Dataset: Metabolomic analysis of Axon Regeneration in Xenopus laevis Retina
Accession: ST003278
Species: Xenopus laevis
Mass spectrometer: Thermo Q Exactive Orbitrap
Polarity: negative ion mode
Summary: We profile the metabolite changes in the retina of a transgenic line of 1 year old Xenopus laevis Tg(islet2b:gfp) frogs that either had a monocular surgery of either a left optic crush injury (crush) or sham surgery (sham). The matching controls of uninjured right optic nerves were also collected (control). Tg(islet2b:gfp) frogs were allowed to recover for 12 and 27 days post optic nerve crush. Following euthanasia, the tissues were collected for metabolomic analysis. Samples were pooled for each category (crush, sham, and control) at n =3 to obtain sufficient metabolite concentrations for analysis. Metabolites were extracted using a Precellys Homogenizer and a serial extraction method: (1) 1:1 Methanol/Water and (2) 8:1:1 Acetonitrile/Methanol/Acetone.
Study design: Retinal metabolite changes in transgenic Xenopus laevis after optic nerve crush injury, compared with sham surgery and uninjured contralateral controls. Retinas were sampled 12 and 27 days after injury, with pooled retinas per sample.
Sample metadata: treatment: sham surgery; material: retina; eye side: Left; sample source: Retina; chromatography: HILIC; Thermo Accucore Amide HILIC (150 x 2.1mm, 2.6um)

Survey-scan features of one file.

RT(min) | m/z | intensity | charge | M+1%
2.26 | 128.9585 | 3.3e4 | - | -
2.26 | 182.8098 | 2.6e4 | - | -
2.26 | 107.9926 | 2.2e4 | - | -
2.26 | 142.8956 | 1.8e4 | - | -
2.26 | 185.8650 | 9.0e3 | - | -
2.26 | 203.8193 | 6.1e3 | - | -
2.26 | 195.8050 | 3.3e3 | - | -
2.26 | 172.0828 | 2.8e3 | - | -
2.26 | 180.9886 | 2.5e3 | - | -
2.26 | 165.9022 | 2.0e3 | - | -
2.26 | 206.8402 | 1.5e3 | - | -
2.28 | 157.8622 | 2.5e3 | - | -
2.31 | 182.8099 | 4.1e4 | - | -
2.31 | 421.2269 | 4.1e4 | 1 | 26
2.31 | 257.8192 | 4.1e4 | - | -
2.31 | 180.8990 | 4.1e4 | - | -
2.31 | 248.9605 | 4.0e4 | - | -
2.31 | 170.8701 | 4.0e4 | - | -
2.31 | 255.8221 | 3.9e4 | - | -
2.31 | 223.7983 | 3.8e4 | - | -
2.31 | 267.7482 | 3.6e4 | - | -
2.31 | 158.8458 | 3.6e4 | - | -
2.31 | 189.9310 | 3.6e4 | - | -
2.31 | 191.8545 | 3.4e4 | - | -
2.31 | 186.0013 | 3.2e4 | - | -
2.31 | 138.8591 | 3.1e4 | - | -
2.31 | 172.8671 | 2.9e4 | - | -
2.31 | 139.0009 | 2.8e4 | - | -
2.31 | 142.8956 | 2.7e4 | - | -
2.31 | 201.8211 | 2.6e4 | - | -
2.31 | 146.9377 | 2.5e4 | - | -
2.31 | 157.8702 | 2.5e4 | - | -
2.31 | 129.9747 | 2.4e4 | - | -
2.31 | 198.8079 | 2.3e4 | - | -
2.31 | 135.9700 | 2.3e4 | - | -
2.31 | 269.7462 | 2.3e4 | - | -
2.31 | 225.7954 | 2.3e4 | - | -
2.31 | 209.8333 | 2.1e4 | - | -
2.31 | 68.9944 | 2.1e4 | - | -
2.31 | 316.9480 | 2.0e4 | - | -
2.31 | 123.9009 | 1.8e4 | - | -
2.31 | 186.1030 | 1.8e4 | 1 | 12
2.31 | 196.8108 | 1.7e4 | - | -
2.31 | 265.7502 | 1.7e4 | - | -
2.31 | 164.0040 | 1.6e4 | - | -
2.31 | 235.9259 | 1.6e4 | - | -
2.31 | 231.9315 | 1.6e4 | - | -
2.31 | 224.8266 | 1.5e4 | - | -
2.31 | 200.1188 | 1.5e4 | - | -
2.31 | 214.1346 | 1.5e4 | 1 | 18
2.31 | 163.8387 | 1.5e4 | - | -
2.31 | 114.0163 | 1.4e4 | - | -
2.31 | 126.8799 | 1.3e4 | - | -
2.31 | 182.8960 | 1.3e4 | - | -
2.31 | 259.8162 | 1.3e4 | - | -
2.31 | 220.8139 | 1.2e4 | - | -
2.31 | 159.8778 | 1.2e4 | - | -
2.31 | 179.9021 | 1.1e4 | - | -
2.31 | 173.0843 | 1.0e4 | - | -
2.31 | 305.9633 | 1.0e4 | - | -
2.31 | 206.0124 | 1.0e4 | - | -
2.31 | 141.8671 | 1.0e4 | - | -
2.31 | 332.9221 | 9.6e3 | - | -
2.31 | 196.9465 | 9.4e3 | - | -
2.31 | 264.9346 | 9.1e3 | - | -
2.31 | 328.1280 | 9.0e3 | - | -
2.31 | 384.9356 | 8.3e3 | - | -
2.31 | 307.9608 | 8.1e3 | - | -
2.31 | 203.7986 | 8.0e3 | - | -
2.31 | 125.8992 | 8.0e3 | - | -
2.31 | 138.0045 | 7.7e3 | - | -
2.31 | 258.9159 | 7.7e3 | - | -
2.31 | 834.5093 | 7.6e3 | 1 | 57
2.31 | 161.8749 | 7.6e3 | - | -
2.31 | 146.9650 | 7.2e3 | - | -
2.31 | 114.9887 | 6.9e3 | - | -
2.31 | 381.1603 | 6.9e3 | 1 | 19
2.31 | 301.7694 | 6.9e3 | - | -
2.31 | 197.8026 | 6.8e3 | - | -
2.31 | 249.0993 | 6.4e3 | - | -
2.31 | 257.0528 | 6.2e3 | - | -
2.31 | 277.1307 | 6.1e3 | - | -
2.31 | 118.9296 | 6.0e3 | - | -
2.31 | 145.9407 | 5.9e3 | - | -
2.31 | 105.9592 | 5.8e3 | - | -
2.31 | 314.1125 | 5.8e3 | - | -
2.31 | 225.8970 | 5.8e3 | - | -
2.31 | 128.8770 | 5.8e3 | - | -
2.31 | 325.1845 | 5.8e3 | - | -
2.31 | 452.9232 | 5.6e3 | - | -
2.31 | 222.8110 | 5.6e3 | - | -
2.31 | 181.8992 | 5.5e3 | - | -
2.31 | 108.9344 | 5.5e3 | - | -
2.31 | 143.8641 | 5.3e3 | - | -
2.31 | 159.8443 | 5.3e3 | - | -
2.31 | 174.8641 | 5.3e3 | - | -
2.31 | 227.7934 | 5.1e3 | - | -
2.31 | 197.9627 | 5.1e3 | - | -
2.31 | 171.8702 | 5.1e3 | - | -
2.31 | 263.1151 | 5.0e3 | - | -
2.31 | 238.9315 | 5.0e3 | - | -
2.31 | 152.9245 | 4.8e3 | - | -
2.31 | 117.0182 | 4.8e3 | - | -
2.31 | 203.8439 | 4.8e3 | - | -
2.31 | 336.8590 | 4.7e3 | - | -
2.31 | 298.9431 | 4.7e3 | - | -
2.31 | 326.8299 | 4.6e3 | - | -
2.31 | 836.5248 | 4.6e3 | 1 | 47
2.31 | 125.8980 | 4.5e3 | - | -
2.31 | 311.1691 | 4.5e3 | - | -
2.31 | 115.0025 | 4.4e3 | - | -
2.31 | 146.8909 | 4.2e3 | - | -
2.31 | 211.8304 | 4.1e3 | - | -
2.31 | 217.8652 | 3.9e3 | - | -
2.31 | 335.8623 | 3.9e3 | - | -
2.31 | 349.9129 | 3.9e3 | - | -
2.31 | 162.9021 | 3.7e3 | - | -
2.31 | 287.0781 | 3.7e3 | - | -
2.31 | 244.8067 | 3.6e3 | - | -
2.31 | 265.1481 | 3.6e3 | - | -
2.31 | 126.9039 | 3.6e3 | - | -
2.31 | 255.0156 | 3.5e3 | - | -
2.31 | 236.0807 | 3.4e3 | - | -
2.31 | 127.8962 | 3.4e3 | - | -
2.31 | 110.9746 | 3.4e3 | - | -
2.31 | 303.7667 | 3.4e3 | - | -
2.31 | 339.2001 | 3.2e3 | - | -
2.31 | 126.9348 | 3.2e3 | - | -
2.31 | 265.8510 | 3.1e3 | - | -
2.31 | 118.0035 | 3.0e3 | - | -
2.31 | 260.1406 | 2.8e3 | - | -
2.31 | 260.8275 | 2.8e3 | - | -
2.31 | 168.8748 | 2.8e3 | - | -
2.31 | 253.8269 | 2.7e3 | - | -
2.31 | 309.9584 | 2.7e3 | - | -
2.31 | 194.9237 | 2.6e3 | - | -
2.31 | 148.9033 | 2.6e3 | - | -
2.31 | 229.8150 | 2.5e3 | - | -
2.31 | 128.9319 | 2.5e3 | - | -
2.31 | 150.0022 | 2.4e3 | - | -
2.31 | 245.9474 | 2.4e3 | - | -
2.31 | 177.8441 | 2.3e3 | - | -
2.31 | 202.8020 | 2.3e3 | - | -
2.31 | 167.8507 | 2.1e3 | - | -
2.31 | 276.7138 | 2.1e3 | - | -
2.31 | 197.8008 | 2.1e3 | - | -
2.31 | 520.9105 | 1.9e3 | - | -
2.31 | 318.0872 | 1.9e3 | - | -
2.31 | 278.7116 | 1.7e3 | - | -
2.31 | 267.9529 | 1.6e3 | - | -
2.31 | 133.9907 | 1.5e3 | - | -
2.33 | 212.9787 | 3.6e4 | - | -
2.33 | 93.0067 | 2.6e4 | - | -
2.33 | 84.9499 | 2.5e4 | - | -
2.33 | 80.9155 | 2.4e4 | - | -
2.33 | 180.8989 | 2.1e4 | - | -
2.33 | 102.9556 | 1.2e4 | - | -
2.33 | 294.9823 | 7.8e3 | - | -
2.33 | 144.8926 | 6.0e3 | - | -
2.33 | 232.1089 | 2.8e3 | - | -
2.33 | 100.9026 | 2.7e3 | - | -
2.33 | 139.8959 | 2.4e3 | - | -
2.33 | 121.0032 | 2.0e3 | - | -
2.33 | 144.9224 | 1.5e3 | - | -
2.42 | 158.8700 | 1.4e3 | - | -
2.44 | 193.8149 | 2.3e4 | - | -
2.44 | 197.9225 | 1.5e3 | - | -
2.45 | 128.9585 | 2.3e4 | - | -
2.45 | 138.8591 | 7.7e3 | - | -
2.45 | 258.9847 | 4.6e3 | - | -
2.47 | 139.0009 | 1.1e4 | - | -
2.47 | 87.7097 | 2.5e3 | - | -
2.47 | 789.3770 | 2.2e3 | - | -
2.49 | 190.9278 | 2.4e4 | - | -
2.49 | 180.8128 | 1.8e4 | - | -
2.49 | 157.8716 | 1.5e4 | - | -
2.49 | 180.8989 | 1.3e4 | - | -
2.49 | 135.0301 | 9.6e3 | - | -
2.49 | 185.8650 | 5.4e3 | - | -
2.51 | 196.8108 | 1.3e4 | - | -
2.51 | 307.9608 | 3.1e3 | - | -
2.52 | 171.8313 | 1.7e3 | - | -
2.54 | 144.9908 | 1.5e4 | - | -
2.54 | 344.9791 | 1.2e4 | - | -
2.54 | 194.9880 | 9.4e3 | - | -
2.54 | 195.8053 | 2.8e3 | - | -
2.54 | 87.7106 | 2.0e3 | - | -
2.54 | 160.8381 | 1.9e3 | - | -
2.54 | 329.1313 | 1.8e3 | - | -
2.56 | 107.9926 | 3.8e4 | - | -
2.56 | 180.9724 | 2.7e4 | - | -
2.56 | 128.9585 | 2.2e4 | - | -
2.56 | 68.9944 | 1.7e4 | - | -
2.56 | 129.9747 | 9.5e3 | - | -
2.56 | 130.9915 | 1.8e3 | - | -
2.58 | 181.0359 | 5.7e3 | - | -
2.58 | 105.0181 | 4.9e3 | - | -
2.58 | 114.0163 | 4.4e3 | - | -
2.58 | 130.9555 | 2.8e3 | - | -
2.58 | 339.2000 | 2.5e3 | - | -
